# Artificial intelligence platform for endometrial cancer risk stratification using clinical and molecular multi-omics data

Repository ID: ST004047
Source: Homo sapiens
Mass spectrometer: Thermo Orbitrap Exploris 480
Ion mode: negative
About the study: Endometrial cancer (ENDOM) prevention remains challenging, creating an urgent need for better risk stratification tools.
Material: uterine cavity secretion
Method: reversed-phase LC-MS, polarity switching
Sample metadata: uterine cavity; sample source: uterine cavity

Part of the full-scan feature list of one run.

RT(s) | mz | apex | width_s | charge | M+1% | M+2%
508 | 299.259 | 1.4e7 | 7 | 1 | 19 | 2
509 | 489.358 | 6.1e6 | 3 | 1 | 28 | -
509 | 199.170 | 7.4e8 | 3 | 1 | 13 | 1
509 | 134.895 | 8.6e6 | 3 | - | - | -
509 | 281.173 | 7.0e6 | 4 | 1 | 20 | -
509 | 337.133 | 4.6e6 | 3 | 1 | 24 | -
509 | 191.020 | 4.4e6 | 41 | - | - | -
510 | 480.309 | 1.9e8 | 4 | 1 | 24 | 4
510 | 694.502 | 3.5e7 | 3 | 1 | 41 | 10
510 | 255.233 | 2.5e7 | 5 | 1 | 19 | 2
510 | 116.928 | 9.5e6 | 5 | - | - | -
510 | 83.025 | 7.0e6 | 3 | - | - | -
510 | 1049.677 | 6.3e6 | 3 | 1 | 63 | 20
510 | 530.302 | 5.2e6 | 5 | 1 | 29 | 22
510 | 460.283 | 4.7e6 | 4 | 1 | 23 | -
511 | 554.346 | 1.8e8 | 4 | 1 | 30 | 5
511 | 557.320 | 1.8e7 | 5 | 1 | 27 | 7
511 | 540.330 | 1.7e7 | 4 | 1 | 28 | 5
512 | 83.025 | 7.8e6 | 9 | - | - | -
512 | 595.406 | 5.3e6 | 4 | 1 | 29 | -
513 | 249.186 | 3.7e7 | 3 | 1 | 19 | 2
513 | 297.243 | 1.5e7 | 7 | 1 | 19 | -
513 | 551.379 | 6.1e6 | 4 | 1 | 34 | -
513 | 101.934 | 5.1e6 | 23 | - | - | -
514 | 265.148 | 3.5e8 | 5 | 1 | 13 | 4
514 | 223.028 | 1.7e7 | 3 | - | - | -
514 | 239.060 | 6.0e6 | 3 | - | - | -
515 | 580.362 | 5.1e7 | 4 | 1 | 32 | 8
515 | 506.325 | 4.7e7 | 4 | 1 | 29 | 5
515 | 363.185 | 3.0e7 | 3 | 1 | 27 | 9
515 | 381.195 | 2.3e7 | 3 | 1 | 24 | 8
515 | 507.354 | 6.3e6 | 4 | 1 | 23 | -
515 | 583.336 | 6.3e6 | 4 | 1 | 35 | -
515 | 566.346 | 5.8e6 | 4 | 1 | 26 | -
515 | 1021.688 | 5.5e6 | 3 | 1 | 57 | 29
515 | 768.554 | 5.0e6 | 23 | - | - | -
515 | 452.278 | 1.1e8 | 3 | 1 | 23 | 4
516 | 365.269 | 1.0e7 | 3 | 1 | 25 | -
517 | 297.153 | 2.8e7 | 7 | 1 | 17 | 4
517 | 528.309 | 1.7e7 | 4 | 1 | 31 | -
517 | 977.662 | 8.8e6 | 4 | 1 | 50 | 17
517 | 463.327 | 5.2e6 | 3 | 1 | 28 | -
517 | 100.934 | 3.9e7 | 11 | - | - | -
517 | 115.921 | 1.8e7 | 13 | - | - | -
517 | 411.290 | 5.2e6 | 3 | 1 | 30 | -
518 | 219.175 | 3.1e7 | 5 | 1 | 16 | 1
518 | 933.636 | 1.1e7 | 3 | 1 | 53 | 19
518 | 419.301 | 5.2e6 | 3 | 1 | 29 | -
519 | 842.590 | 1.1e7 | 22 | 1 | 56 | -
520 | 478.293 | 1.5e8 | 3 | 1 | 26 | 4
520 | 889.609 | 1.2e7 | 3 | 1 | 51 | 15
520 | 281.248 | 1.1e7 | 4 | 1 | 18 | 3
521 | 225.186 | 3.5e7 | 3 | 1 | 14 | -
521 | 287.223 | 5.1e6 | 5 | 1 | 19 | -
521 | 331.249 | 4.5e6 | 4 | 1 | 20 | -
522 | 845.584 | 1.5e7 | 3 | 1 | 48 | 16
522 | 115.077 | 5.6e6 | 5 | - | - | -
523 | 464.314 | 1.0e7 | 3 | 1 | 26 | -
523 | 538.351 | 7.3e6 | 3 | 1 | 31 | -
524 | 801.557 | 1.7e7 | 3 | 1 | 68 | 24
525 | 100.934 | 3.9e7 | 7 | - | - | -
525 | 251.201 | 2.3e7 | 3 | 1 | 16 | 2
525 | 116.928 | 1.0e7 | 7 | - | - | -
525 | 83.025 | 8.9e6 | 10 | - | - | -
525 | 466.330 | 7.7e6 | 4 | 1 | 28 | 4
525 | 540.367 | 5.9e6 | 4 | 1 | 30 | -
525 | 504.309 | 5.0e6 | 4 | 1 | 25 | -
525 | 101.934 | 4.9e6 | 3 | - | - | -
526 | 213.186 | 3.3e7 | 3 | 1 | 15 | -
526 | 817.578 | 2.0e7 | 25 | 1 | 28 | -
526 | 568.268 | 1.7e7 | 5 | 1 | 31 | -
526 | 757.531 | 1.5e7 | 3 | 1 | 46 | 11
526 | 115.077 | 6.1e6 | 3 | - | - | -
526 | 643.288 | 5.0e6 | 4 | 1 | 33 | 9
527 | 301.217 | 8.0e7 | 4 | 1 | 21 | 2
528 | 309.174 | 3.7e7 | 5 | 1 | 16 | -
528 | 713.505 | 1.2e7 | 3 | 1 | 44 | 11
528 | 465.358 | 5.5e6 | 7 | 1 | 34 | -
529 | 436.283 | 1.7e8 | 3 | 1 | 23 | 4
529 | 100.933 | 4.2e7 | 4 | - | - | -
529 | 816.575 | 4.0e7 | 25 | - | - | -
529 | 115.921 | 2.1e7 | 6 | - | - | -
529 | 517.389 | 7.3e6 | 3 | 1 | 31 | 6
529 | 742.538 | 1.8e7 | 26 | 1 | 45 | -
529 | 271.228 | 4.9e6 | 3 | 1 | 17 | -
530 | 415.321 | 4.3e7 | 3 | 1 | 28 | 4
531 | 669.479 | 8.0e6 | 3 | 1 | 36 | -
532 | 277.217 | 3.9e8 | 3 | 1 | 19 | 2
532 | 311.168 | 1.0e8 | 7 | 1 | 20 | 5
532 | 619.288 | 7.0e7 | 4 | 1 | 32 | 7
532 | 462.299 | 5.5e7 | 3 | 1 | 27 | -
532 | 544.268 | 2.2e7 | 5 | 1 | 30 | 6
532 | 555.272 | 1.1e7 | 4 | 1 | 27 | 7
533 | 353.200 | 2.1e7 | 4 | 1 | 19 | 4
533 | 116.928 | 1.2e7 | 7 | - | - | -
533 | 748.528 | 6.0e6 | 23 | 1 | 48 | -
534 | 666.059 | 9.8e6 | 7 | 1 | 49 | 18
534 | 251.202 | 9.6e6 | 5 | 1 | 15 | -
534 | 239.201 | 8.4e6 | 5 | 1 | 17 | -
535 | 582.377 | 1.2e7 | 4 | 1 | 30 | -
535 | 421.226 | 8.6e6 | 4 | 1 | 22 | -
535 | 297.243 | 7.1e6 | 3 | 1 | 21 | -
535 | 100.934 | 5.1e7 | 5 | - | - | -
535 | 397.226 | 1.1e7 | 4 | 1 | 24 | -
535 | 115.076 | 7.8e6 | 8 | 1 | 9 | -
535 | 441.252 | 5.3e6 | 4 | 1 | 19 | -
536 | 819.548 | 6.8e6 | 27 | - | - | -
537 | 520.268 | 5.2e6 | 5 | 1 | 26 | -
537 | 327.233 | 6.4e8 | 3 | 1 | 24 | 3
537 | 283.243 | 2.2e7 | 3 | 1 | 23 | -
537 | 595.288 | 1.7e7 | 4 | 1 | 33 | 9
537 | 391.285 | 1.1e7 | 7 | 1 | 24 | -
537 | 1084.794 | 4.8e6 | 3 | 1 | 74 | 28
538 | 722.512 | 2.0e7 | 13 | 1 | 49 | 12
538 | 223.028 | 9.0e6 | 3 | - | - | -
538 | 134.895 | 7.7e6 | 36 | - | - | -
539 | 351.185 | 1.9e7 | 3 | 1 | 24 | 10
539 | 335.153 | 5.5e6 | 3 | 1 | 19 | -
540 | 508.340 | 7.5e7 | 3 | 1 | 26 | 5
540 | 582.377 | 7.1e7 | 4 | 1 | 32 | 7
540 | 283.264 | 2.1e7 | 11 | 1 | 18 | 2
540 | 307.228 | 2.1e7 | 3 | 1 | 20 | 3
540 | 585.352 | 1.4e7 | 4 | 1 | 27 | 6
540 | 568.361 | 7.3e6 | 3 | 1 | 27 | -
541 | 227.201 | 7.2e8 | 3 | 1 | 15 | 1
541 | 750.566 | 1.4e7 | 3 | 1 | 46 | 11
541 | 115.076 | 8.4e6 | 5 | - | - | -
541 | 301.217 | 7.0e6 | 4 | 1 | 23 | -
542 | 291.233 | 6.6e6 | 3 | - | - | -
542 | 293.189 | 4.5e6 | 5 | - | - | -
543 | 271.228 | 1.2e8 | 3 | 1 | 17 | -
543 | 507.272 | 1.2e7 | 5 | 1 | 27 | -
543 | 450.298 | 5.1e6 | 3 | - | - | -
543 | 225.222 | 4.8e6 | 5 | - | - | -
543 | 826.596 | 6.3e6 | 3 | - | - | -
544 | 303.232 | 2.7e9 | 4 | 1 | 22 | 3
544 | 321.220 | 3.0e8 | 5 | 1 | 17 | 2
544 | 259.243 | 1.6e7 | 3 | 1 | 22 | -
544 | 116.928 | 1.5e7 | 3 | - | - | -
544 | 421.145 | 5.7e6 | 5 | 1 | 17 | -
544 | 1060.793 | 5.6e6 | 4 | 1 | 80 | -
544 | 75.809 | 4.9e6 | 3 | - | - | -
545 | 253.217 | 3.1e8 | 5 | 1 | 18 | 2
545 | 480.309 | 1.4e8 | 4 | 1 | 26 | 5
545 | 621.304 | 1.2e7 | 3 | 1 | 27 | -
545 | 546.283 | 7.3e6 | 4 | 1 | 30 | -
546 | 329.248 | 1.2e8 | 3 | 1 | 24 | 3
546 | 83.025 | 1.2e7 | 22 | - | - | -
547 | 293.179 | 2.2e8 | 5 | 1 | 15 | 4
547 | 325.184 | 1.5e8 | 7 | 1 | 19 | 4
547 | 842.590 | 6.7e6 | 4 | - | - | -
547 | 115.076 | 7.4e6 | 7 | - | - | -
547 | 297.243 | 6.9e6 | 6 | - | - | -
549 | 99.926 | 5.1e6 | 28 | - | - | -
549 | 463.343 | 4.7e6 | 11 | 1 | 28 | -
549 | 279.232 | 3.4e9 | 3 | 1 | 20 | 2
549 | 559.472 | 6.6e6 | 3 | 1 | 40 | -
549 | 1062.808 | 5.2e6 | 5 | 1 | 70 | 34
549 | 581.454 | 4.7e6 | 3 | 1 | 47 | -
550 | 1036.793 | 6.9e6 | 5 | 1 | 61 | 21
551 | 115.921 | 3.4e7 | 16 | - | - | -
551 | 287.249 | 6.7e6 | 3 | - | - | -
551 | 116.928 | 1.9e7 | 4 | - | - | -
551 | 83.025 | 1.6e7 | 7 | - | - | -
551 | 269.212 | 1.2e7 | 4 | 1 | 18 | -
552 | 101.934 | 9.0e6 | 23 | - | - | -
553 | 329.248 | 5.9e7 | 3 | 1 | 24 | 4
553 | 816.575 | 9.8e6 | 15 | 1 | 56 | -
553 | 842.590 | 7.0e6 | 13 | 1 | 49 | 16
553 | 845.564 | 4.7e6 | 18 | - | - | -
554 | 83.025 | 1.7e7 | 3 | - | - | -
554 | 421.332 | 4.9e6 | 9 | 1 | 28 | -
554 | 241.217 | 2.3e8 | 3 | 1 | 16 | 1
554 | 115.076 | 7.6e6 | 3 | 1 | 10 | -
555 | 305.248 | 5.0e8 | 3 | 1 | 21 | 3
556 | 571.288 | 2.2e7 | 4 | 1 | 35 | 7
556 | 464.314 | 7.0e7 | 4 | 1 | 26 | 4
556 | 115.921 | 3.9e7 | 5 | - | - | -
556 | 116.928 | 2.3e7 | 5 | - | - | -
556 | 268.228 | 5.4e6 | 3 | - | - | -
557 | 267.233 | 3.9e7 | 4 | 1 | 17 | -
557 | 537.416 | 2.0e7 | 4 | 1 | 34 | -
557 | 539.431 | 9.1e6 | 3 | 1 | 33 | 7
558 | 445.332 | 3.5e7 | 8 | 1 | 34 | -
558 | 337.205 | 3.0e7 | 4 | 1 | 18 | -
558 | 573.452 | 8.3e6 | 4 | 1 | 36 | -
558 | 597.304 | 2.2e7 | 5 | 1 | 30 | 8
558 | 362.237 | 7.4e6 | 4 | 1 | 19 | -
558 | 591.462 | 5.4e6 | 11 | 1 | 39 | -
559 | 339.199 | 1.6e8 | 6 | 1 | 21 | 4
559 | 355.321 | 1.7e7 | 3 | 1 | 28 | 3
560 | 253.217 | 3.9e7 | 3 | 1 | 17 | -
560 | 522.283 | 3.3e7 | 5 | 1 | 29 | 6
560 | 467.374 | 1.7e7 | 5 | 1 | 31 | 5
560 | 435.251 | 6.7e6 | 5 | 1 | 27 | 6
560 | 883.533 | 6.9e6 | 20 | - | - | -
560 | 98.939 | 4.8e6 | 10 | - | - | -
561 | 331.264 | 1.8e8 | 3 | 1 | 24 | 3
561 | 83.025 | 2.1e7 | 10 | 1 | 4 | -
561 | 857.517 | 1.7e7 | 15 | 1 | 49 | -
